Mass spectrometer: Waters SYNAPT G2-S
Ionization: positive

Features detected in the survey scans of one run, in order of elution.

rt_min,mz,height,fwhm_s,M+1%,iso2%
13.29,124.923,1.2e3,20,-,-
13.29,110.071,1.1e3,155,-,-
13.29,396.871,1.1e3,12,-,-
13.29,342.860,1.1e3,16,-,-
13.29,276.871,9.4e2,20,-,-
13.29,782.725,7.8e2,25,-,-
13.29,206.886,5.8e2,28,-,-
13.29,290.846,5.7e2,12,-,-
13.29,840.685,5.0e2,16,-,-
13.29,108.081,4.8e2,76,-,-
13.29,259.915,4.3e2,20,-,-
13.29,341.265,3.7e2,44,-,-
13.29,632.783,3.3e2,20,-,-
13.37,190.098,1.3e3,17,-,-
13.37,216.923,9.9e2,17,-,-
13.43,465.170,2.2e3,13,-,-
13.51,109.969,2.2e3,16,-,-
13.51,108.961,2.2e3,16,-,-
13.51,133.063,1.3e3,28,-,-
13.51,258.862,9.7e2,20,-,-
13.51,202.895,5.1e2,33,-,-
13.56,290.857,4.9e2,47,-,-
13.56,220.112,4.6e2,23,-,-
13.64,230.867,4.3e2,16,-,-
13.64,149.955,4.3e2,41,-,-
13.70,145.930,1.2e3,44,-,-
13.70,279.863,1.1e3,47,-,-
13.70,217.860,6.5e2,36,-,-
13.70,115.979,6.3e2,36,-,-
13.70,160.964,4.7e2,39,-,-
13.70,173.931,4.5e2,51,-,-
13.70,127.971,3.6e2,39,-,-
13.70,156.965,3.4e2,23,-,-
13.70,138.958,2.8e2,23,-,-
13.70,165.923,2.2e2,23,-,-
13.76,172.977,2.4e3,39,-,-
13.76,101.940,1.8e3,44,-,-
13.76,247.893,1.6e3,31,-,-
13.76,201.887,1.4e3,47,-,-
13.76,111.969,1.1e3,28,-,-
13.76,196.410,7.1e2,15,-,-
13.76,100.932,6.3e2,36,-,-
13.76,185.893,6.1e2,32,-,-
13.76,396.791,5.4e2,34,-,-
13.76,260.861,4.8e2,39,-,-
13.76,408.784,4.6e2,24,-,-
13.76,112.978,4.0e2,36,-,-
13.76,311.837,3.5e2,28,-,-
13.76,375.850,3.2e2,34,-,-
13.76,293.853,3.0e2,31,-,-
13.76,187.403,2.9e2,31,-,-
13.76,173.869,2.9e2,31,-,-
13.76,240.392,2.7e2,24,-,-
13.76,146.951,2.7e2,31,-,-
13.76,323.833,2.7e2,28,-,-
13.84,275.888,1.5e3,39,-,-
13.84,124.956,1.3e3,51,-,-
13.84,135.992,1.2e3,32,-,-
13.84,234.863,9.5e2,39,-,-
13.84,197.909,9.3e2,31,-,-
13.84,213.922,9.1e2,70,-,-
13.84,172.862,8.5e2,28,-,-
13.84,392.812,7.6e2,32,-,-
13.84,453.783,7.3e2,24,-,-
13.84,192.922,7.3e2,52,-,-
13.84,136.463,6.2e2,23,-,-
13.84,186.956,6.0e2,31,-,-
13.84,192.932,5.9e2,48,-,-
13.84,188.938,5.4e2,44,-,-
13.84,322.889,5.2e2,44,-,-
13.84,348.888,4.4e2,28,-,-
13.84,110.960,4.2e2,43,-,-
13.84,176.935,3.6e2,20,-,-
13.84,235.871,3.4e2,28,-,-
13.84,408.852,2.7e2,20,-,-
13.84,201.865,2.5e2,20,-,-
13.84,177.922,2.3e2,28,-,-
13.84,248.904,2.0e2,52,-,-
13.84,379.783,1.6e2,24,-,-
13.84,134.942,1.4e2,31,-,-
13.89,192.948,2.0e3,67,-,-
13.89,307.859,1.6e3,44,-,-
13.89,196.912,1.5e3,59,-,-
13.89,411.755,1.4e3,24,-,-
13.89,303.883,1.1e3,39,-,-
13.89,218.867,1.1e3,23,-,-
13.89,222.959,5.6e2,47,-,-
13.89,385.837,5.5e2,16,-,-
13.89,255.945,4.2e2,23,-,-
13.89,226.393,4.1e2,28,-,-
13.89,168.917,3.7e2,34,-,-
13.89,445.801,3.4e2,40,-,-
13.89,187.407,3.4e2,28,-,-
13.89,228.890,3.0e2,36,-,-
13.89,174.877,2.9e2,36,-,-
13.89,128.971,2.2e2,67,-,-
13.89,180.919,2.1e2,24,-,-
13.89,301.887,2.0e2,21,-,-
13.89,182.932,1.8e2,39,-,-
13.89,107.950,1.6e2,32,-,-
13.97,193.917,1.3e3,55,-,-
13.97,276.883,7.2e2,59,-,-
13.97,149.907,6.9e2,51,-,-
13.97,141.983,6.8e2,28,-,-
13.97,246.861,6.6e2,47,-,-
13.97,102.013,5.0e2,47,-,-
13.97,367.826,4.9e2,28,-,-
13.97,234.943,4.0e2,52,-,-
13.97,155.961,3.7e2,31,-,-
13.97,194.939,2.8e2,44,-,-
13.97,489.730,2.5e2,39,-,-
13.97,355.805,2.1e2,23,-,-
13.97,277.892,1.6e2,31,-,-
13.97,195.930,1.5e2,28,-,-
14.03,269.910,1.2e3,39,-,-
14.03,115.966,1.1e3,55,-,-
14.03,177.967,4.6e2,28,-,-
14.03,280.869,4.1e2,24,-,-
14.03,183.958,3.2e2,39,-,-
14.03,409.763,3.1e2,28,-,-
14.03,367.891,1.4e2,32,-,-
14.11,219.930,5.6e2,43,-,-
14.11,211.925,5.1e2,15,-,-
14.11,285.881,4.2e2,23,-,-
14.11,185.927,3.7e2,59,-,-
14.11,210.928,3.2e2,52,-,-
14.11,225.906,2.7e2,31,-,-
14.11,278.341,1.7e2,20,-,-
14.11,369.827,1.5e2,36,-,-
14.16,247.879,2.1e2,44,-,-
14.22,197.900,4.3e2,31,-,-
14.22,235.874,2.8e2,52,-,-
14.30,192.925,6.0e2,31,-,-
14.30,251.899,2.8e2,47,-,-
14.43,251.907,3.2e2,21,-,-
14.43,267.875,1.7e2,40,-,-
14.43,464.745,1.7e2,23,-,-
14.49,261.901,1.1e2,28,-,-
14.56,310.939,2.8e2,51,-,-
